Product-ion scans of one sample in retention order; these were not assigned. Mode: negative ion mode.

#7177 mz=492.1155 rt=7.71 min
78.958	50
96.958	10
96.973	40
100.036	10
134.040	10
138.977	10
168.993	30
191.030	20
199.003	20
225.000	10
225.013	50
243.027	10
282.032	10
298.078	10
300.059	92
301.050	20
302.053	20
323.036	100
346.045	30
380.040	10
388.075	20
430.129	10
474.093	20

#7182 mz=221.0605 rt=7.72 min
59.013	16
78.959	100
86.027	33
120.005	16
120.016	16
134.023	16

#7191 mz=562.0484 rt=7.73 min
78.959	15
96.967	35
128.038	2
134.044	2
158.924	10
198.999	2
239.015	2
240.928	2
241.014	100
259.023	8
261.037	6
295.097	2
299.105	2
300.051	17
301.050	2
302.011	4
302.046	4
302.055	2
320.030	25
320.976	10
323.026	8
336.962	2
338.985	47
368.034	2
381.971	2
381.982	2
384.975	2
390.112	2
402.081	2
402.997	4
429.992	2
447.994	6
448.009	4
471.999	4
503.124	4
562.048	29

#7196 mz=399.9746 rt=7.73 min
62.963	1
78.958	100
96.969	91
98.950	1
100.936	2
116.921	1
138.982	6
158.922	5
162.893	2
164.911	1
168.984	1
176.935	1
178.886	62
179.880	1
180.895	4
180.912	2
182.059	1
196.897	2
199.007	1
229.008	2
230.015	1
232.900	1
256.951	2
256.967	1
257.916	1
270.960	1
274.971	2
283.972	1
283.987	1
285.922	1
298.930	2
300.037	1
363.948	1
364.978	1

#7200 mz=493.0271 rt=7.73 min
78.958	19
96.971	15
111.008	2
128.032	4
150.976	4
150.985	2
168.989	14
169.000	8
169.995	2
192.983	2
196.072	2
211.004	6
214.081	6
225.011	6
241.005	4
243.020	2
280.020	4
280.029	2
300.042	4
322.016	6
323.028	100
324.044	2
326.099	2
358.998	2
389.080	2
463.167	2
475.097	2

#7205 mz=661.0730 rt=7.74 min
96.971	7
176.939	2
199.009	5
282.036	2
294.033	2
300.049	81
301.048	2
313.033	2
313.998	2
322.044	100
323.026	7
323.054	2
323.986	5
342.000	10
346.055	10
360.013	7
380.010	5
403.971	5
421.965	12
439.965	12
440.012	5
457.974	5
457.995	10
527.069	22
540.062	7
574.027	5
574.064	5
583.082	5
583.092	7
583.112	2
585.133	2
607.033	5
617.072	5
625.042	64
643.055	37
643.258	5

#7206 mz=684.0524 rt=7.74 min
158.924	6
282.036	6
300.051	28
322.044	11
323.028	17
323.046	11
337.062	11
342.010	11
346.042	6
346.066	6
353.149	6
364.984	11
378.029	6
382.974	6
383.004	23
383.992	6
384.987	6
403.000	6
444.942	17
444.957	11
462.952	17
550.037	11
550.070	11
625.042	23
630.005	17
630.037	17
648.028	100
649.005	11
649.033	17
649.062	11
661.041	11
661.056	11
661.081	11
666.025	28
666.069	11
684.045	55

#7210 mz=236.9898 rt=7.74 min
43.000	100
71.011	11
78.958	11
80.036	11
93.050	11
115.000	11
120.975	23
120.982	11
120.999	23
138.988	34
218.856	11

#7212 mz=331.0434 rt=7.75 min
62.962	4
78.959	100
96.972	22
115.000	4
120.978	13
128.033	4
150.983	17
159.003	4
174.970	9
214.956	9
218.979	4
259.025	60

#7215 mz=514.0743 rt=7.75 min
78.956	37
78.964	25
96.971	25
99.053	12
105.997	12
128.033	25
134.042	37
134.050	12
143.040	12
146.040	12
150.978	12
158.920	49
158.941	12
160.003	12
166.973	12
179.051	25
182.089	12
197.059	25
210.089	12
254.076	49
272.092	84
272.952	25
300.049	62
304.059	100
323.018	25
328.040	25
328.053	25
338.033	37
408.014	25
426.030	37

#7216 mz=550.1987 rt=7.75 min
78.959	30
113.035	20
128.032	10
130.056	10
143.046	20
150.978	10
154.018	10
154.055	10
171.078	10
198.031	10
213.095	40
213.114	10
215.065	10
243.022	30
258.209	10
268.095	10
272.083	10
282.034	10
300.051	20
302.051	20
304.044	10
311.099	10
323.031	30
333.140	30
346.050	30
347.039	10
347.052	10
368.112	20
378.024	20
387.159	10
412.137	20
431.147	30
449.143	20
488.156	40
532.178	100
550.196	30

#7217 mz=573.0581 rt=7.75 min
78.961	8
96.969	9
134.045	2
135.044	2
138.977	2
168.987	2
194.023	2
198.038	2
199.009	5
199.072	2
213.101	2
227.997	2
259.016	2
272.004	33
272.048	2
272.997	3
273.034	3
282.041	8
300.051	100
301.055	6
313.040	8
323.038	2
324.029	2
329.059	3
333.135	2
346.058	3
347.065	2
362.047	2
380.018	2
386.170	3
386.178	2
431.147	2
438.057	2
532.169	2
555.194	3
555.214	5

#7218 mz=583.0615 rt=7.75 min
78.959	9
96.969	13
158.918	2
168.987	3
194.017	2
199.007	3
229.012	2
241.007	2
259.020	21
260.025	2
271.997	10
280.025	3
282.032	3
282.043	2
300.049	34
301.040	3
301.065	3
313.053	3
322.009	2
323.026	100
324.034	3
324.049	2
336.055	2
340.985	2
346.042	2
360.000	2
362.831	2
362.922	2
377.999	3
380.015	3
380.032	3
402.992	2
406.112	3
486.038	2
486.066	2
583.065	3

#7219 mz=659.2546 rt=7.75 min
78.961	5
96.968	3
173.052	3
210.998	3
224.962	3
259.007	3
259.029	3
300.054	11
301.043	3
312.037	3
312.057	3
313.040	11
322.998	3
323.026	28
323.041	13
326.165	3
340.075	3
346.050	5
352.149	68
353.154	5
358.083	3
369.181	5
370.164	13
376.073	3
387.187	5
387.206	5
426.019	5
449.158	3
465.722	3
467.179	100
468.170	5
484.193	5
623.224	5
623.248	8
641.232	50
642.239	5

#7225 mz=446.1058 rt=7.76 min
74.027	4
78.958	89
87.012	4
96.971	31
98.952	4
128.022	4
128.041	4
134.044	24
138.979	11
143.040	4
146.048	4
150.034	4
154.968	4
154.981	11
158.924	22
174.980	7
178.884	18
180.989	14
181.005	7
211.006	4
225.017	100
226.013	4
243.025	42
264.029	7
272.955	7
282.034	7
282.051	4
285.039	7
300.042	7
328.040	14
328.056	11
345.060	26
408.011	11
426.016	11
428.095	7
446.111	53

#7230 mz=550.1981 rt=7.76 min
78.956	35
96.975	35
110.021	18
111.020	18
113.030	18
127.084	18
138.056	18
145.052	18
154.011	18
154.051	35
168.989	35
198.031	18
199.005	18
210.998	18
213.101	100
223.118	18
243.029	53
259.014	18
272.052	18
272.087	18
300.042	53
301.040	18
311.102	18
312.074	35
323.028	53
333.127	53
346.042	35
347.049	18
350.150	18
368.115	35
368.150	35
402.994	35
412.143	53
412.154	35
488.153	71
532.182	88

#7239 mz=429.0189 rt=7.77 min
62.963	3
78.957	100
96.967	92
101.024	6
128.035	6
136.960	3
150.980	6
154.048	3
158.929	6
160.934	6
168.987	61
176.929	3
185.090	3
241.018	9
259.023	27
300.039	3
300.054	3
347.047	3

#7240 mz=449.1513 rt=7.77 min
71.013	3
78.961	4
88.040	34
96.014	4
96.968	3
99.063	4
112.039	3
113.036	59
115.002	41
130.060	3
131.046	3
132.029	100
141.065	6
168.032	9
179.044	3
181.063	6
185.061	11
196.074	34
197.053	7
202.081	4
213.097	50
214.081	27
223.120	4
229.046	67
255.107	3
267.109	4
268.090	4
285.117	8
299.081	6
312.084	4
315.132	4
316.113	12
329.105	38
334.131	20
431.136	4
432.119	12

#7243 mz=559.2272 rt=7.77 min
78.958	6
96.969	37
128.036	6
168.991	3
199.001	8
239.063	2
259.021	36
282.046	3
299.108	1
300.047	100
338.977	2
352.154	1
370.154	1
541.206	2
559.224	10

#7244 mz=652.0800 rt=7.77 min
78.959	4
96.969	33
168.984	4
198.995	8
210.998	8
239.061	4
241.005	4
241.118	4
259.018	43
272.953	4
282.027	4
282.048	8
300.044	100
323.006	4
323.016	12
328.038	4
346.058	4
352.146	4
384.976	4
476.136	4
517.021	4
540.026	8
540.042	4
541.209	8
554.062	4
554.105	16
554.122	4
554.214	4
559.224	16
572.100	4
609.071	4
616.979	4
650.051	4
652.073	73

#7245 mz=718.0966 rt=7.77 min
150.983	2
259.032	5
300.054	9
305.094	3
319.013	2
323.018	2
323.036	2
337.047	3
346.045	9
347.065	2
371.030	44
372.032	3
389.025	2
399.117	2
407.989	2
410.072	2
426.010	2
426.039	2
458.070	2
497.869	2
498.038	9
559.234	3
634.054	2
652.091	7
708.781	2
715.809	2
715.831	3
718.089	100

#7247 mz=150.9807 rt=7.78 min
78.958	100

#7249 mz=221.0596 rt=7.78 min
78.959	100
134.024	9

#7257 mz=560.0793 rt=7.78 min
78.961	8
96.968	32
168.995	2
199.003	6
259.021	31
282.037	3
300.049	100
301.058	3

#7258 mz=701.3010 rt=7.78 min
78.958	3
96.968	8
127.046	2
158.920	2
198.999	6
241.003	2
259.027	14
282.034	2
282.048	5
300.047	81
301.038	2
347.060	2
380.013	2
383.180	3
383.205	2
400.064	2
494.229	2
512.211	2
512.239	6
683.274	3
683.303	3
683.318	3
684.317	3
699.084	2
701.304	100

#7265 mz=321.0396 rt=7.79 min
41.998	23
74.022	34
74.029	23
78.962	57
80.054	23
95.031	23
96.962	11
99.997	11
100.006	23
100.041	11
102.053	11
108.029	11
122.044	23
122.052	11
123.054	23
125.040	34
125.077	11
128.038	71
135.057	11
137.073	100
139.086	23
140.014	11
146.045	23
153.066	34
158.917	11
160.002	11
163.053	23
165.067	23
169.095	11
177.990	23
181.061	11
183.075	11
197.061	11
200.932	11
241.033	11

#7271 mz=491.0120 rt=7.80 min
78.959	100
96.969	12
111.021	3
128.030	2
138.979	2
146.047	2
158.922	3
166.977	64
167.980	2
168.989	5
183.039	2
192.995	2
198.921	2
198.999	2
211.006	7
231.021	2
243.031	5
243.046	2
259.018	3
261.026	3
280.025	5
282.041	3
300.051	23
301.045	2
305.010	2
323.031	48
332.109	3
402.991	5
443.139	3

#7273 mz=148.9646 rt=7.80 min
78.959	100
148.963	16

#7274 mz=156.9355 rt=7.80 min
59.014	100
61.019	8
78.959	33
96.968	8
138.919	8
138.929	8

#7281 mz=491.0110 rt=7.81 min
59.012	2
78.959	100
96.007	2
96.971	20
111.020	3
127.046	2
138.985	3
145.062	8
148.953	2
153.062	2
158.925	3
166.973	58
167.973	2
168.980	2
168.995	2
179.046	2
185.057	2
190.962	2
192.985	2
197.055	2
198.997	3
210.998	3
231.028	2
241.046	2
242.077	2
243.033	2
259.020	5
261.010	2
280.018	5
282.964	3
299.088	2
300.049	5
323.026	70
325.105	3
402.977	3
402.997	5

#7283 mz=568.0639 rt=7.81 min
78.964	17
96.972	13
158.925	4
166.973	4
194.991	4
199.005	13
200.007	4
220.988	4
238.991	4
241.011	9
259.018	4
266.009	4
267.010	100
272.952	4
282.022	4
300.044	44
300.857	4
301.055	4
308.021	9
323.026	17
324.037	13
325.029	9
326.033	9
338.979	9
338.987	4
339.010	9
342.223	4
346.050	4
346.944	4
346.971	13
380.018	13
387.997	9
403.000	17
406.015	9
448.000	13
563.028	9

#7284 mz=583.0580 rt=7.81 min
78.958	5
96.969	23
158.920	4
168.989	5
192.983	1
198.997	2
210.992	1
254.082	1
259.016	18
260.025	2
260.034	1
267.005	2
267.016	1
272.073	1
280.022	2
282.041	2
300.044	4
301.030	1
301.057	1
308.033	2
322.009	1
323.026	100
323.994	2
324.032	4
325.036	4
326.033	1
328.399	1
346.058	4
373.119	1
377.985	1
380.012	5
380.023	2
405.104	2
405.113	2
407.117	6
583.061	2

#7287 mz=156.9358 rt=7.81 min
59.014	100
61.015	16
78.957	48
138.919	32

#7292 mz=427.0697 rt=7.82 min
62.965	1
78.958	100
86.027	2
96.968	18
128.035	5
134.047	9
135.049	9
143.048	4
158.927	27
166.973	37
167.981	1
168.989	1
171.076	3
176.931	2
192.991	1
231.043	1
241.018	1
249.050	1
251.050	1
259.021	6
272.955	2
273.966	2
329.047	11
347.049	2
409.011	5

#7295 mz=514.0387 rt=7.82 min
78.957	88
96.967	3
134.050	3
148.963	3
166.977	100
175.017	3
254.076	5
271.997	3
272.087	8
272.097	3
300.042	3
304.047	3
304.074	3
338.049	3
346.053	13
426.028	5

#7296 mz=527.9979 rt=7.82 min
78.961	64
96.968	35
148.948	12
156.928	12
158.926	23
166.975	100
176.929	12
226.943	88
236.911	12
272.960	12
282.037	12
288.902	12
300.049	35
314.031	35
323.029	12
323.994	12
341.998	23
342.013	23
342.091	12
346.061	23
360.016	12
378.005	12
393.991	12
403.960	23
407.997	12
412.009	35
421.965	23
429.993	23
439.962	12
491.973	35

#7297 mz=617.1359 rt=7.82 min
78.954	40
136.963	8
148.968	16
166.970	82
176.935	8
226.946	32
267.109	16
299.086	8
300.049	32
311.097	8
316.116	8
346.045	8
348.055	8
402.997	8
421.960	8
429.993	8
431.106	8
431.133	40
432.125	8
449.149	100
473.020	8
491.964	8

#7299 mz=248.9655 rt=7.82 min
78.959	100
128.028	20

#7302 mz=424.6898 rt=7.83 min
42.002	3
58.029	1
74.028	1
78.958	3
82.033	2
86.023	16
88.043	1
99.057	4
100.006	2
102.989	1
120.016	16
127.048	1
127.086	8
128.033	100
136.970	1
143.045	49
146.050	1
151.987	1
153.064	10
166.973	1
169.062	4
171.074	57
175.019	8
177.028	2
179.042	2
185.036	1
197.059	2
203.049	3
209.005	2
213.036	2
215.067	10
231.043	22
249.050	27
296.025	1

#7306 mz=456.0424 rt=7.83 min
78.962	57
96.968	100
113.036	24
128.038	16
130.052	8
131.049	24
132.029	16
148.953	8
148.962	8
153.066	24
154.972	24
166.977	24
168.987	8
174.040	32
179.038	16
196.015	16
196.068	16
197.057	32
208.023	8
210.056	8
210.998	8
213.099	16
214.075	8
223.118	8
226.948	8
259.027	74
267.104	32
289.024	16
293.087	8
299.098	8
300.044	32
311.097	24
312.079	8
317.101	16
431.127	16
449.146	24

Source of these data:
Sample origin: Homo sapiens
Mass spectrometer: ABI Sciex 6600 TripleTOF
Preparation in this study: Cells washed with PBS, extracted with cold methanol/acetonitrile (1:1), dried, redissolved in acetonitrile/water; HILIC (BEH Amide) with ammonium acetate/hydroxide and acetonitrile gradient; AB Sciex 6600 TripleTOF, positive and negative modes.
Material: Cultured cells
Genotype: wild type
Strain: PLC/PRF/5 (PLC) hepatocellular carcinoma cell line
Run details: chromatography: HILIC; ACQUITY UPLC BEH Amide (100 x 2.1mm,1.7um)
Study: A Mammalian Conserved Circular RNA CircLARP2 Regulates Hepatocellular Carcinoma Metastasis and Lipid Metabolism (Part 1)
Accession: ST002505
